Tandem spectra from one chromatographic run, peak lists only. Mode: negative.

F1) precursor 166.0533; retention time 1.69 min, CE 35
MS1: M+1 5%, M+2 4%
mz,intensity
79.9561,468
80.9639,36
166.0535,999

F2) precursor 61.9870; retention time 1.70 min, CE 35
mz,intensity
60.9919,11
61.9871,999
61.9952,595

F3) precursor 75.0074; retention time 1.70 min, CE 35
mz,intensity
58.0232,35
59.9660,147
61.3197,42
69.2970,40
75.0075,999

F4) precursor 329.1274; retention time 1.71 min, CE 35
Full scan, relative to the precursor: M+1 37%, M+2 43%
mz,intensity
73.0281,29
79.9560,65
80.9637,39
96.9588,207
136.9902,102
241.1585,26
285.1125,25
285.1499,79
285.1851,41
329.1264,999

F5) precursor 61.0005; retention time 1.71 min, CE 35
mz,intensity
60.9918,999

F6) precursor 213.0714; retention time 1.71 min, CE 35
mz,intensity
63.9612,480
64.9690,999
92.0493,136
93.0527,171
136.0426,141
141.0005,164
142.0040,232
147.0998,358
149.1154,582
157.0152,109

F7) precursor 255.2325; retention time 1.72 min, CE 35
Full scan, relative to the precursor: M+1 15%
mz,intensity
167.0316,6
255.2327,999

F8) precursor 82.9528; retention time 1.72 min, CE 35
mz,intensity
66.9580,52
82.9529,999

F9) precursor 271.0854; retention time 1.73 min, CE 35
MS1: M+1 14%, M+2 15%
mz,intensity
73.0282,33
75.0439,21
79.9561,75
95.9508,19
96.9588,263
136.9903,116
199.0065,15
227.1070,17
227.1433,26
271.0854,999

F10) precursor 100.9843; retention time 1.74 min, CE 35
mz,intensity
56.0581,105
56.9946,999
58.0286,244
60.9918,542
84.9499,183

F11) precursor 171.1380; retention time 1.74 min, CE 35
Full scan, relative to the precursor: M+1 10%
mz,intensity
59.0126,34
65.0132,51
83.0490,35
96.9588,58
105.0446,36
107.0126,33
127.0189,47
144.0557,52
152.9983,32
171.1382,999

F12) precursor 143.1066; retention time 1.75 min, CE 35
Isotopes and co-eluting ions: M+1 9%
mz,intensity
72.0890,14
76.9901,24
99.9245,73
143.1067,999

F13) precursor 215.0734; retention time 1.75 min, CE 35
mz,intensity
65.9570,109
66.9648,205
93.0527,37
105.0545,30
142.9964,41
143.9997,50
144.0080,41
147.0998,82
149.1155,129
215.0736,999

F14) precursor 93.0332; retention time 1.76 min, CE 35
mz,intensity
65.0132,27
65.0384,14
65.9973,12
73.0103,30
74.9895,13
93.0333,999

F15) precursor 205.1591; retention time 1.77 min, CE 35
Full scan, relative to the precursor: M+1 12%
mz,intensity
56.9946,58
59.9841,12
79.9561,9
125.8983,7
141.0101,9
161.0235,21
161.0598,24
161.0963,17
166.0536,25
205.1591,999

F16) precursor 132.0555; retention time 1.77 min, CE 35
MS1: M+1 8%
mz,intensity
64.0182,56
65.0133,144
67.0289,571
77.0132,62
81.0445,198
91.0289,999
93.0001,110
105.0445,236
110.9592,42
132.0556,821

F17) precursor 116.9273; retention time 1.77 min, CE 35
mz,intensity
60.9918,8
67.1009,5
68.9804,6
73.0282,20
87.9757,5
90.0084,30
99.9245,195
101.9073,6
105.8545,6
116.9273,999

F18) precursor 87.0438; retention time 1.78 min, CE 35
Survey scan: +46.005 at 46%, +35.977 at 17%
mz,intensity
66.7610,38
69.1436,40
69.2690,32
71.6366,41
79.0431,36
87.0439,999

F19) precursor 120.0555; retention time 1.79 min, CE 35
mz,intensity
52.0561,21
61.9870,33
62.9457,20
65.0134,30
65.9972,27
78.8749,22
78.9012,22
79.0289,28
115.8592,22
120.0555,999

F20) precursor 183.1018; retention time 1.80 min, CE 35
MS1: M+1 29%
mz,intensity
76.9903,58
85.0646,93
95.0491,76
97.0647,85
113.0196,74
113.0235,65
139.0190,296
139.1117,999
143.0480,57
183.1018,177

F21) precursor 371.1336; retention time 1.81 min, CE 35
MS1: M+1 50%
mz,intensity
85.0282,141
95.0488,225
97.0281,180
99.0438,284
121.0282,155
127.0752,151
141.0182,296
171.0656,243
295.0818,203
371.1330,999

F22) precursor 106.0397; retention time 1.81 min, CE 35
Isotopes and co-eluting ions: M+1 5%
mz,intensity
64.0180,105
65.0133,147
79.0288,8
106.0398,999

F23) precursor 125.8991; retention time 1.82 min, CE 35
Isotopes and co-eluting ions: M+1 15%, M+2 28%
mz,intensity
56.2477,14
69.2329,16
81.5346,14
82.7245,13
104.8637,14
117.6742,16
125.8987,999

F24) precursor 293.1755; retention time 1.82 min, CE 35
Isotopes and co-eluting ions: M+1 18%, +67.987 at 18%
mz,intensity
71.0126,69
80.9640,34
96.9589,47
192.1147,50
205.1228,38
220.1465,404
221.1544,999
236.1053,782
249.1496,43
293.1774,289

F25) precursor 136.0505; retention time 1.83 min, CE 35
mz,intensity
63.9612,972
65.0133,779
65.9974,929
67.0288,598
93.0334,668
96.0317,704
109.0395,766
125.0228,589
132.8852,634
136.0505,999

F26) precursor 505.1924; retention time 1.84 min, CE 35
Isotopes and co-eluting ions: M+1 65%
mz,intensity
59.0126,129
99.0074,403
127.0390,131
141.0183,299
153.0184,165
309.0978,187
353.0880,145
353.1239,142
429.1396,168
505.1923,999

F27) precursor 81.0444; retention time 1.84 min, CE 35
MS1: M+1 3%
mz,intensity
64.0180,51
65.0133,205
81.0445,999

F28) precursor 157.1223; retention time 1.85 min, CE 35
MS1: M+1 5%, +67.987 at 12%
mz,intensity
65.0133,22
78.9721,22
79.9799,33
90.9701,118
92.0493,137
92.9968,21
93.0526,315
113.0196,142
130.0399,79
157.1224,999

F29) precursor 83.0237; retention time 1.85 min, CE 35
mz,intensity
66.9580,283
83.0238,999

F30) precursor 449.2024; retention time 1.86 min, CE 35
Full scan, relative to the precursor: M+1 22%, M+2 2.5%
mz,intensity
81.0333,195
83.0490,999
127.0389,44
145.0496,93
233.1027,320
449.2026,144

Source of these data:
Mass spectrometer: Q Exactive
Preparation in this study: Particulate cells on PVDF filters extracted by mechanical and chemical disruption; ZIC-pHILIC column, polarity switching, Q Exactive HF-X Orbitrap, DDA, 60,000 resolution, m/z 60-900.
Time: 6 hours
Setting: Puget Sound seawater, 8 m depth, summer
Dose: 90 nM
Treatment: 13C7,15N-labelled homarine
Method: HILIC negative mode DDA
Latitude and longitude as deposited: 48.15 N, 123.01 W
Material: marine particulate matter on filter
Project: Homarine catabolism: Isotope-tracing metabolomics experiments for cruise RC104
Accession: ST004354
